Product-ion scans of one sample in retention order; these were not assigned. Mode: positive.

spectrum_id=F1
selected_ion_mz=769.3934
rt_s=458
Product m/z  height [%]
    186.123           8
    215.148          12
    223.097          21
    241.110           8
    244.106           7
    311.257           7
    317.179          10
    323.142          10
    329.169           8
    369.045           9
    452.221           8
    523.148           8
    545.386           8
    554.684           7
    593.348           8
    600.408          10
    602.336           8
    631.347           8
    643.664          10
    651.326          12
    709.265           8
    726.152           7
    745.284           7
    753.485           7
    766.411          10
    766.488           9
    767.415           9
    769.395         100
//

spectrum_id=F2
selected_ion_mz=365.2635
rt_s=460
Product m/z  height [%]
    116.974           8
    135.883           8
    161.094           8
    183.016           9
    193.992           7
    209.986           7
    221.059           8
    256.216           7
    264.075           7
    264.175           7
    279.109           8
    281.105           8
    281.140           7
    285.171           7
    299.149           7
    299.893           7
    301.145          11
    317.178           8
    319.156           8
    320.171           8
    324.172           7
    325.209           7
    327.227          10
    339.164           8
    345.150           8
    346.679           7
    363.279           7
    365.265         100
//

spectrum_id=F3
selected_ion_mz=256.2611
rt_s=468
Product m/z  height [%]
     51.933           5
     63.022           5
     92.092           6
    101.952           4
    119.912           5
    132.068           5
    137.961           6
    146.152           5
    150.925           5
    165.899           5
    177.164           5
    179.013           5
    179.106           4
    181.217           4
    186.175           5
    189.117           6
    213.920           5
    214.918           5
    220.205           4
    223.059           6
    233.928           5
    234.930           4
    237.071           4
    248.957           6
    256.263         100
//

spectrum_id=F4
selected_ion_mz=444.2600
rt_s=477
Product m/z  height [%]
    109.101           7
    137.052           7
    155.095           7
    187.153           9
    193.009           7
    195.102           9
    229.082           7
    233.185           8
    251.071           7
    255.181           8
    256.197          10
    256.247           7
    285.210           7
    308.141           7
    311.193           9
    328.255           8
    333.294           8
    341.230           7
    353.242           8
    355.179           7
    391.177           7
    395.471           7
    397.191           8
    409.229           8
    421.148           7
    427.297           7
    428.297           7
    444.259         100
//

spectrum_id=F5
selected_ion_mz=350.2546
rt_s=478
Product m/z  height [%]
    100.042           4
    103.026           4
    149.009           7
    165.159           4
    178.981           4
    181.061           5
    203.126           9
    208.134           6
    212.982           5
    220.941           5
    223.050           7
    231.141          10
    237.143           5
    239.240           7
    240.144           5
    249.114           4
    249.147           7
    268.130           5
    284.146           6
    292.201           4
    295.200           8
    312.230           6
    313.202          10
    328.159           4
    330.228           4
    331.219           5
    333.244           4
    350.258         100
//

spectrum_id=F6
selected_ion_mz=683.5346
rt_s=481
Product m/z  height [%]
    105.068           6
    119.896           7
    145.068           6
    180.120           6
    196.133           7
    228.143           6
    237.144           7
    263.047           8
    286.315           7
    308.254           7
    350.272           7
    351.249          23
    352.256           7
    352.768           6
    353.267         100
    354.205           8
    354.268          20
    355.268           8
    362.794           8
    400.882           7
    435.238           6
    474.257           6
    484.296           6
    516.387           8
    608.291           6
    626.276           7
    681.333           8
    681.416           6
//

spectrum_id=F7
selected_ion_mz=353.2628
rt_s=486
Product m/z  height [%]
    151.074           6
    177.125           4
    177.808           4
    194.125           4
    199.225           4
    215.060           4
    216.101           4
    220.103           6
    221.114          79
    222.118          14
    223.141           4
    235.165           4
    238.842           3
    256.133           4
    261.162           4
    272.186           4
    274.197           3
    285.184           4
    287.198           8
    311.909           3
    313.144           4
    313.290           4
    324.814           4
    331.299           5
    333.265           4
    350.748           4
    351.249          30
    353.265         100
//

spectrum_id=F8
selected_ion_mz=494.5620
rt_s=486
Product m/z  height [%]
    140.891           8
    151.027           8
    163.111           8
    169.033           9
    187.145          10
    209.029           8
    236.982           9
    272.127           8
    281.034           9
    295.199           9
    296.048          10
    299.196           9
    315.063          11
    341.182           8
    343.133          11
    356.317           8
    363.199           9
    364.216           9
    384.181           9
    412.877           9
    423.172           8
    427.186           8
    455.367           9
    473.181          10
    476.247           9
    492.119           9
    492.414          10
    494.564         100
//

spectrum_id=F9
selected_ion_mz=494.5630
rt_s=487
Product m/z  height [%]
    158.097           7
    172.119           8
    175.006           8
    207.209           8
    213.118           8
    215.177           8
    220.163           8
    226.952          10
    227.143           7
    234.135           8
    243.286           7
    270.324           7
    288.915          11
    292.912           8
    295.192           7
    300.113           8
    351.252           8
    382.265           8
    405.401          10
    411.140           8
    414.342           7
    415.230           8
    415.360           7
    417.155           7
    429.151          10
    478.861          10
    492.865           9
    494.566         100
//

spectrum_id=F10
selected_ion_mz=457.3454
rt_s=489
Product m/z  height [%]
    173.123           7
    204.003           7
    235.125           7
    242.978           7
    243.950           8
    264.857           8
    291.140           7
    292.126           9
    295.200           7
    313.122           8
    313.208          11
    315.229          11
    317.225           7
    318.133           8
    333.185           7
    342.234           9
    354.246           8
    357.313           7
    365.105           7
    383.203           7
    416.234          10
    433.224           7
    437.132           7
    454.327           9
    455.238          10
    455.297          10
    455.349          14
    457.349         100
//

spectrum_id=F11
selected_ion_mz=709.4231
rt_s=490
Product m/z  height [%]
    213.144           5
    226.948           5
    246.116           7
    248.805           5
    285.052           5
    313.274           6
    317.136           5
    323.183           6
    351.304           5
    355.273           5
    362.224           5
    377.296           5
    378.205           5
    424.963           5
    444.248           6
    461.093           6
    472.359           5
    492.344           6
    499.435           5
    504.215           5
    574.246           5
    594.788           5
    599.372          12
    617.381          12
    649.393           7
    677.418          12
    707.476           6
    709.428         100
//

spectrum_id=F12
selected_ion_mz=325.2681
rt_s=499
Product m/z  height [%]
    121.105           7
    138.909           7
    165.018           7
    175.120           7
    232.108           9
    242.908           7
    254.166           7
    255.055           8
    260.147           8
    263.907           7
    269.236           7
    275.183           8
    276.959           7
    280.218          10
    280.295           8
    282.174           7
    285.178           7
    289.219          13
    290.086           9
    293.155           7
    294.134           9
    295.210           8
    299.191           9
    313.930           7
    315.753          10
    316.992           8
    323.195           8
    325.269         100
//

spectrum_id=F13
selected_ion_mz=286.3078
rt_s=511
Product m/z  height [%]
    184.189           2
    187.004           2
    187.148           3
    200.934           3
    206.147           3
    208.848           2
    220.941           4
    225.135           2
    225.215           4
    235.001           3
    238.978           3
    239.902           2
    240.183           2
    240.914           2
    241.041           2
    241.922           2
    243.125           2
    243.229           4
    244.230           3
    255.157           2
    256.816           3
    261.244           2
    267.199           2
    268.296           4
    276.128           4
    284.295          13
    284.330           2
    286.312         100
//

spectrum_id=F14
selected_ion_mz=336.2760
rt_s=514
Product m/z  height [%]
     96.104          10
    130.997          10
    134.998          10
    149.012           9
    149.043          14
    178.127          11
    187.133          10
    196.858          10
    205.151          13
    205.821           8
    230.228           9
    238.904           8
    240.235          10
    255.162           9
    259.114           9
    260.150          12
    266.184           8
    277.960          10
    279.196          14
    292.848          12
    299.231          10
    310.007          11
    317.005          10
    317.236          14
    318.876          10
    334.247          18
    334.278          10
    336.275         100
//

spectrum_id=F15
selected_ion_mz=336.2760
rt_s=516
Product m/z  height [%]
     66.917          11
     98.970          10
    130.999          20
    166.166          10
    169.003          15
    175.056           9
    187.137          24
    196.144          11
    205.143          12
    219.045           7
    239.153          10
    276.939           8
    277.218          10
    279.203           9
    283.151           9
    293.111          10
    293.169           8
    298.227          12
    299.225           8
    299.256           9
    299.294          11
    317.233           9
    319.225           9
    336.279         100
//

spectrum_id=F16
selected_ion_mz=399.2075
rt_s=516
Product m/z  height [%]
    108.081           7
    112.998           6
    134.172           6
    151.069           7
    218.098           9
    243.165           7
    251.170           8
    256.051           6
    260.079           7
    263.235           6
    267.160          10
    283.158           7
    299.223          20
    305.235           6
    306.980           7
    317.236          11
    329.234           6
    340.386           7
    348.925           7
    350.771           7
    355.246           8
    357.784           6
    373.267           9
    379.213           6
    381.315           8
    383.360           6
    397.304           8
    399.210         100
//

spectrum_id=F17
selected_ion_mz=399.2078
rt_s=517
Product m/z  height [%]
    157.962           5
    171.115           5
    241.198           5
    286.318           5
    291.304           5
    299.245           5
    304.182           5
    311.273           5
    315.227           5
    317.235           6
    317.669           7
    326.157           5
    331.249           5
    339.282           5
    342.290           5
    345.257           7
    356.141           5
    358.277           5
    361.241           6
    366.202           6
    373.269           5
    380.186           5
    380.298           6
    381.306           7
    382.316           6
    382.360           7
    397.396           6
    399.211         100
//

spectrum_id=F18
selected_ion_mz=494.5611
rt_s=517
Product m/z  height [%]
    108.114           6
    133.964           7
    198.061           7
    207.169           5
    220.932           6
    225.147           8
    226.955           7
    237.117           6
    238.117           6
    242.282           6
    242.976           5
    270.316          10
    288.921           7
    299.231           6
    313.105           7
    336.278           9
    356.926           6
    357.234           6
    367.269           6
    369.259           6
    397.208           7
    418.734           5
    455.304          12
    457.660           6
    474.393           8
    474.495           6
    479.367           6
    494.563         100
//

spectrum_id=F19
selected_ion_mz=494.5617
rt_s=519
Product m/z  height [%]
     97.005           3
    151.077           3
    157.057           4
    184.054           4
    214.081           3
    226.947           3
    235.202           3
    242.194           3
    242.291           4
    243.948           4
    246.907           3
    268.302           4
    272.318           3
    288.919           4
    314.276           4
    359.880           3
    362.915           5
    386.221           4
    388.238           3
    419.288           4
    437.150           3
    443.318           4
    449.327           4
    478.465           3
    482.685           3
    488.109           4
    491.274           3
    494.563         100
//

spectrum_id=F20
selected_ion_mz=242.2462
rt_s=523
Product m/z  height [%]
    113.066           6
    122.033           6
    125.130           6
    130.031           6
    132.868           5
    133.973           5
    157.889           5
    161.147           6
    174.186           5
    174.956           6
    179.125           5
    180.128           5
    180.973           5
    181.115           6
    187.135          12
    188.127           6
    196.135           5
    198.092           5
    199.132           6
    202.883           6
    203.149           9
    204.118           9
    205.144           6
    217.037           6
    221.148           5
    222.141           7
    229.143           7
    242.248         100
//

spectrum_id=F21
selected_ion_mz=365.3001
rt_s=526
Product m/z  height [%]
    123.006           8
    135.067           7
    135.134           8
    146.854           7
    158.967          11
    163.040          10
    185.152          10
    209.110           7
    230.095          10
    253.876           9
    261.123           7
    275.146           9
    279.934           8
    286.309          14
    288.136           7
    293.212           7
    300.962           7
    309.229           6
    311.192           7
    315.190           7
    317.909           7
    319.099           9
    327.960           7
    333.691           7
    353.665           7
    356.302          11
    363.217           7
    365.301         100
//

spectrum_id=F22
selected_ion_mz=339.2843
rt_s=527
Product m/z  height [%]
    109.099           5
    139.151           6
    141.163           5
    167.186          11
    171.175           7
    190.911           5
    196.041           5
    212.079           6
    212.250           5
    242.926           5
    257.103           5
    264.120           5
    269.291           5
    285.285           6
    289.211           6
    293.178           6
    299.176           5
    301.083           5
    301.218          11
    307.087           5
    318.215           5
    319.210           6
    321.317           5
    332.217           6
    336.785           5
    337.088           5
    337.309          56
    339.289         100
//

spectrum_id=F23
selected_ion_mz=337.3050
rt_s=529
Product m/z  height [%]
     79.033           8
    111.127           8
    139.151          14
    183.215           8
    239.243           9
    257.249          18
    258.249          11
    274.256           8
    276.220          15
    276.277           9
    276.720          17
    285.223          20
    285.732          10
    286.228           8
    294.229          16
    294.729           8
    295.198          17
    296.197          12
    297.310          15
    300.203           8
    303.237          28
    303.360           9
    313.205          31
    314.209          14
    318.926           8
    331.214          46
    335.221          14
    337.309         100
//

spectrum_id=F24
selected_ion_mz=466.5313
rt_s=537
Product m/z  height [%]
    116.963           4
    122.057           4
    165.128           5
    195.100           4
    222.978           5
    242.303           6
    243.292           4
    255.213           4
    282.113           4
    292.892           5
    295.188           4
    300.089           5
    302.771           4
    325.884           4
    346.204           4
    351.849           3
    353.301           4
    354.868           4
    365.137           4
    396.307           4
    400.224           4
    408.211           5
    456.974           4
    463.216           4
    463.284           5
    464.290           5
    464.489           4
    466.534         100
//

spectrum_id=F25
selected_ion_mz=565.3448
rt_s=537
Product m/z  height [%]
    158.964           4
    201.165           4
    217.120           4
    235.132           7
    236.128           3
    251.160           5
    262.118           4
    333.069           3
    362.936           6
    369.141           3
    395.226           4
    396.214           4
    417.139           3
    418.660           4
    424.906           3
    430.907           5
    435.279           3
    437.262           5
    443.368           3
    485.365           4
    495.334           4
    499.169           3
    521.363           4
    537.314           3
    562.431           7
    563.352           3
    563.404           8
    565.348         100
//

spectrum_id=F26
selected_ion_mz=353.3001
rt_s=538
Product m/z  height [%]
    100.074           6
    113.030           7
    137.132           6
    152.895           5
    212.146           7
    213.141           6
    214.139           6
    246.104           7
    257.170           6
    291.154           7
    295.200           8
    295.306           7
    310.165           8
    313.261           8
    322.769           6
    330.257           9
    330.680           7
    331.322           6
    332.278           7
    332.306           6
    338.347           7
    342.180           7
    346.694           8
    351.140           7
    351.185           6
    351.214           6
    351.271           6
    353.304         100
//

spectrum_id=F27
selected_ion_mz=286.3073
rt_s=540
Product m/z  height [%]
    144.101           3
    149.132           4
    151.167           2
    154.135           3
    167.142           3
    168.845           2
    197.207           3
    207.203           4
    216.918           2
    216.941           2
    220.933           2
    227.906           2
    228.140           2
    230.168           2
    232.090           3
    234.943           3
    235.153           3
    244.029           3
    249.962           2
    258.170           2
    266.261           3
    267.882           2
    268.130           2
    268.303           4
    272.114           2
    273.818           3
    284.296         100
    286.310          63
//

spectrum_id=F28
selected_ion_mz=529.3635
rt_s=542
Product m/z  height [%]
    101.001          28
    119.084          34
    184.878          31
    226.948          51
    235.208          33
    240.265          34
    249.063          33
    249.151          31
    279.079          33
    294.936          36
    306.885          28
    327.230          31
    339.225          29
    353.301          33
    359.242          36
    395.341          30
    440.280          47
    459.206          31
    477.264          36
    486.861          31
    500.213          29
    501.226          46
    508.982          33
    515.244          81
    516.246          54
    525.827          36
    526.826          35
    529.369         100
//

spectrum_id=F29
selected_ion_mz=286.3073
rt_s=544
Product m/z  height [%]
     54.016           2
     97.094           2
    112.006           2
    113.106           2
    125.135           3
    128.953           2
    135.047           2
    143.107           2
    144.111           3
    147.043           2
    158.099           2
    217.109           2
    222.173           3
    234.028           2
    241.146           2
    243.134           2
    244.281           2
    244.881           2
    253.167           2
    260.256           2
    262.905           2
    268.156           3
    269.011           3
    269.305           2
    271.183           2
    284.298          14
    284.355           2
    286.310         100
//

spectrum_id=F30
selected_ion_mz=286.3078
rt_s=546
Product m/z  height [%]
     76.940           4
    111.127           3
    135.010           3
    141.061           3
    152.952           4
    166.962           3
    174.932           3
    181.010           3
    183.102           3
    184.890           3
    199.110           3
    199.143           4
    207.210           3
    221.868           3
    225.156           3
    233.073           3
    240.182           4
    254.140           3
    262.179           3
    266.159           3
    266.214           3
    266.903           3
    266.945           3
    268.306           3
    279.179           3
    284.295          21
    284.335           3
    286.311         100
//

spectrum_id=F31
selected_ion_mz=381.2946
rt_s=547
Product m/z  height [%]
     79.109           4
    147.116          10
    151.072           5
    159.115           4
    161.097           5
    161.131           5
    179.106           6
    187.137           4
    196.083           5
    201.163           6
    203.181           4
    215.179           4
    226.946           4
    247.240           5
    259.133           4
    286.254           5
    287.275           8
    295.197           4
    321.226           4
    339.184           5
    340.180           5
    350.264           6
    357.198           8
    360.243           5
    361.956           5
    377.465           5
    379.294           6
    381.297         100
//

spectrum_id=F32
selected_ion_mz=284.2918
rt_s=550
Product m/z  height [%]
     44.934           5
     97.105           6
     97.966           5
    102.091           5
    133.964           5
    147.113           5
    158.154           5
    167.044           5
    188.080           5
    208.101           5
    211.124           5
    217.922           5
    227.858           5
    246.876           5
    250.063           5
    265.172           5
    265.250           5
    266.948           6
    268.299          11
    273.264           5
    282.274           5
    284.293         100
//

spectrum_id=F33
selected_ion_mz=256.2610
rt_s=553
Product m/z  height [%]
     60.082           4
    101.032           4
    111.123           3
    123.119           4
    130.964           5
    147.113           4
    151.114           4
    166.983           4
    196.141           3
    218.195           4
    223.216           4
    234.769           4
    237.227           5
    238.255           3
    252.809           3
    252.898           4
    256.264         100
//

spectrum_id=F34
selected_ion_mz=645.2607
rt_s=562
Product m/z  height [%]
    133.065          42
    226.949         100
    280.331          38
    283.164          33
    288.938          34
    306.905          48
    307.056          35
    308.118          45
    332.290          35
    356.904          33
    379.926          35
    413.278          41
    472.252          42
    481.370          40
    507.359          36
    511.357          34
    514.882          34
    537.225          57
    538.243          40
    576.401          41
    585.250          46
    586.455          39
    596.243          58
    601.161          37
    613.245          60
    614.239          45
    627.247          39
    643.411          57
//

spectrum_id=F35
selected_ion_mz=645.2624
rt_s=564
Product m/z  height [%]
    152.057           3
    158.961           5
    200.027           4
    201.047           4
    226.946           4
    332.112           4
    334.667           5
    369.061           4
    373.202           4
    383.227           4
    442.889           7
    466.542           4
    483.200           4
    484.752           4
    537.220           4
    539.203           5
    563.283           4
    569.250           4
    585.245          10
    586.247           6
    595.226           7
    613.242           8
    627.250           8
    629.359           5
    630.603           6
    639.924           4
    643.450           5
    645.270         100
//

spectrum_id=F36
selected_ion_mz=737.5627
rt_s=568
Product m/z  height [%]
    207.169           4
    226.955           4
    262.918           5
    263.125           4
    321.801           5
    349.200           5
    355.341           5
    375.154           4
    376.937           4
    379.303           4
    381.165           4
    390.123           6
    393.314           6
    398.796           4
    415.040           4
    418.710           4
    458.319           4
    469.359           4
    469.389           4
    601.507           5
    602.865           5
    608.920           5
    657.785           6
    693.249           4
    721.280           4
    723.827           4
    735.499           4
    737.571         100
//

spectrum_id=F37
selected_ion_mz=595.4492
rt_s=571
Product m/z  height [%]
    200.164           2
    220.934           2
    239.171           2
    268.242           2
    311.093           2
    333.178           2
    362.922           2
    388.847           2
    389.324           2
    400.817           2
    409.317           2
    422.844           2
    425.312           2
    488.192           2
    494.565           2
    503.223           2
    514.736           2
    524.823           2
    527.398           2
    548.317           2
    557.899           2
    560.200           2
    563.380           2
    592.368           2
    592.431           2
    593.383           2
    593.445           4
    595.453         100
//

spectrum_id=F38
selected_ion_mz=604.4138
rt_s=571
Product m/z  height [%]
    154.051           5
    166.091           6
    203.066           7
    221.147           7
    250.019           6
    266.190           5
    282.983           5
    288.920           7
    295.999           6
    299.007           6
    322.128           6
    323.194           6
    364.265           5
    412.100           8
    419.071           6
    423.270           6
    465.673           6
    489.116           6
    490.838           6
    492.220           5
    493.290           6
    523.324           6
    535.805           6
    550.524           6
    577.795           7
    602.365           5
    602.623           5
    604.416         100
//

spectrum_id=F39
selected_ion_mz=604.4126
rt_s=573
Product m/z  height [%]
    162.098          10
    200.857           9
    203.140          10
    209.138           8
    223.129           9
    224.075           9
    250.003          10
    264.116          11
    268.967          12
    273.135           9
    282.163           9
    285.153           8
    290.139          10
    309.211          10
    333.170          10
    336.945           9
    396.243           9
    404.927          10
    517.363           8
    525.320          12
    531.368           8
    535.372           9
    556.207           9
    585.402          10
    597.071          10
    601.361           8
    602.506           8
    604.417         100
//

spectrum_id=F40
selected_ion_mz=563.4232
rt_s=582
Product m/z  height [%]
    158.959           2
    186.996           1
    195.120           1
    205.123           1
    226.951           3
    288.920           2
    293.209           2
    294.206           1
    294.946           1
    311.223           5
    312.222           2
    336.271           1
    362.930           2
    381.255           1
    387.075           2
    398.956           1
    430.687           2
    430.914           2
    441.347           1
    449.328           1
    467.541           1
    495.415           1
    498.837           1
    526.377           1
    543.794           1
    560.417           1
    561.312           1
    563.429         100
//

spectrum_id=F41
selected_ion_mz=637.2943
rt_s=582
Product m/z  height [%]
    226.954          16
    362.922          11
    421.234           9
    430.915          10
    459.222          10
    473.232          13
    474.241           7
    475.205           7
    475.244           7
    477.225           7
    478.230          10
    485.234           8
    503.247           6
    504.251           6
    514.235           6
    515.234           9
    517.189           6
    531.244           9
    531.277           8
    559.269          63
    560.269          25
    561.277           8
    587.269          29
    588.266          12
    591.273           8
    619.288          22
    620.297          11
    637.301         100
//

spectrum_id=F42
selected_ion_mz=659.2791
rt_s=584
Product m/z  height [%]
    122.094           3
    385.850           3
    443.211           3
    483.203           5
    499.223           3
    517.229           3
    521.198           3
    538.236           4
    539.197           3
    540.217           4
    540.253           4
    569.274           3
    581.258           3
    583.266           3
    599.262          18
    600.266          11
    601.262           4
    609.243           6
    613.234           4
    616.310           5
    619.284           3
    627.257           8
    628.263           4
    641.275           8
    642.276           7
    643.453           3
    644.288           3
    659.284         100
//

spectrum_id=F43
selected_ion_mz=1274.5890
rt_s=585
Product m/z  height [%]
     95.049           8
    158.966           7
    226.949          14
    368.315           9
    439.187           8
    559.270           8
    577.313          10
    614.458           8
    619.293          14
    620.288          12
    621.314          16
    627.253           8
    637.302         100
    637.363          13
    637.443           7
    638.304          48
    639.306          16
    653.081           9
    687.192          10
    762.180           7
    793.370           7
    918.922           9
    995.650           7
   1000.687           7
   1052.989           7
   1188.298           9
   1207.823           9
   1270.639           7
//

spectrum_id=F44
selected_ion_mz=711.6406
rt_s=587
Product m/z  height [%]
    158.959           6
    168.036           5
    171.095           4
    215.987           5
    220.938           6
    238.932           4
    239.236           6
    247.821           7
    248.131           6
    249.145           5
    253.075           4
    362.923           4
    364.935           5
    366.183           6
    367.228           4
    367.318         100
    368.321          17
    369.325           6
    370.320           6
    373.179           5
    382.285           4
    444.879           6
    459.347           5
    521.174           4
    563.377           4
    576.783           5
    709.417           5
    709.477           6
//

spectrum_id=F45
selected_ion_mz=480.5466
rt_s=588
Product m/z  height [%]
    175.133           4
    220.093           4
    226.955           5
    237.083           5
    249.142           4
    288.924           4
    319.257           3
    320.866           3
    341.201           4
    341.753           4
    345.206           3
    367.320          11
    368.322           9
    375.447           5
    376.744           4
    386.820           3
    388.855           5
    401.336           4
    441.239           4
    441.333           4
    458.274           4
    470.912           4
    477.304           4
    477.422           3
    478.249           4
    478.413           4
    478.497           5
    480.550         100
//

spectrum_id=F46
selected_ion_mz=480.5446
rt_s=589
Product m/z  height [%]
    158.964          10
    189.024           6
    218.931           6
    221.151           5
    226.014           5
    228.270           6
    263.002           6
    277.907           7
    312.933           6
    316.911           6
    323.918           7
    331.148           5
    359.356           5
    367.317           9
    368.324          10
    369.792           5
    397.899           6
    420.247           5
    427.216           6
    433.364           6
    437.326           6
    441.005           7
    445.291           7
    457.299           7
    461.347           6
    478.269           6
    478.398           6
    480.549         100
//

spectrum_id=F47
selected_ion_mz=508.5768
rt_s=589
Product m/z  height [%]
     95.084           4
    106.950           5
    188.097           5
    207.103           4
    218.198           4
    223.877           4
    226.787           4
    226.950           6
    256.264           4
    306.898           5
    307.919           4
    329.237           4
    342.188           8
    346.783           4
    352.701           4
    371.888           4
    376.883           4
    382.305           5
    397.232           5
    407.312           4
    411.851           4
    445.194           4
    445.383           4
    467.081           4
    471.785           5
    505.325           4
    505.409           4
    508.582         100
//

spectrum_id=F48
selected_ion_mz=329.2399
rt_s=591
Product m/z  height [%]
     93.072           6
     95.926           8
    105.071           6
    182.155           6
    210.202           7
    213.043           7
    219.099           7
    235.101           6
    241.817           9
    249.255           6
    266.886           7
    267.277          10
    268.264           8
    269.282           6
    285.276          19
    286.282          21
    287.275           6
    287.314          12
    303.286           7
    304.295           6
    305.311           8
    308.240           7
    311.200           8
    327.139           7
    327.186           7
    327.280           6
    327.336           7
    329.243         100
//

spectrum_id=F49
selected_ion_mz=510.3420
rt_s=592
Product m/z  height [%]
    123.115           4
    140.953           4
    225.132           3
    236.149           3
    239.154           3
    253.097           4
    254.165           4
    284.297           4
    302.881           4
    308.898           4
    343.215           4
    358.775           5
    373.209           6
    413.267           8
    423.287           4
    442.871           5
    444.714           4
    452.179           4
    453.804           4
    471.795           5
    491.395           3
    498.906           3
    500.366           3
    507.319           3
    507.553           5
    508.035           3
    508.579         100
    510.343          45
//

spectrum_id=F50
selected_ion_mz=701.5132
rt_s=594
Product m/z  height [%]
     58.084           2
    158.969           3
    226.955           5
    227.950           2
    231.169           2
    293.144           2
    294.942           3
    362.924           2
    376.836           2
    430.914           9
    443.361           2
    489.366           7
    490.364           2
    491.384           2
    498.897           2
    527.143           2
    542.425           3
    561.394           2
    566.884           3
    588.431          21
    589.437           6
    590.430           4
    603.456           2
    672.518           2
    673.512           2
    698.428           2
    698.979           3
    701.517         100
//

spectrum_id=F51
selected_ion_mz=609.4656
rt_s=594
Product m/z  height [%]
    136.008           6
    149.138           9
    158.959           6
    174.885           6
    213.089           6
    259.168           8
    263.121           6
    271.228           9
    311.222          11
    321.246          10
    323.241           8
    326.099           6
    336.938           8
    370.155           8
    383.328           6
    395.274           6
    398.943           6
    470.212          10
    473.173           7
    522.606           7
    576.481           6
    576.886           8
    577.877           8
    590.292           8
    606.373           6
    607.371           6
    607.491           6
    609.468         100
//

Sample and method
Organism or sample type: Cyanobacteria
MS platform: maXis
Study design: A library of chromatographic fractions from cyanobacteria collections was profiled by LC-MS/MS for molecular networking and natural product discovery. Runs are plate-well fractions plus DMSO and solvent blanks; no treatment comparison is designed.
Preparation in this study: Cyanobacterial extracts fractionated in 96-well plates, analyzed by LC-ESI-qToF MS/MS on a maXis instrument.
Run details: method: LC-ESI-qToF MS/MS, maXis
Dataset: Cyanobacteria
Accession: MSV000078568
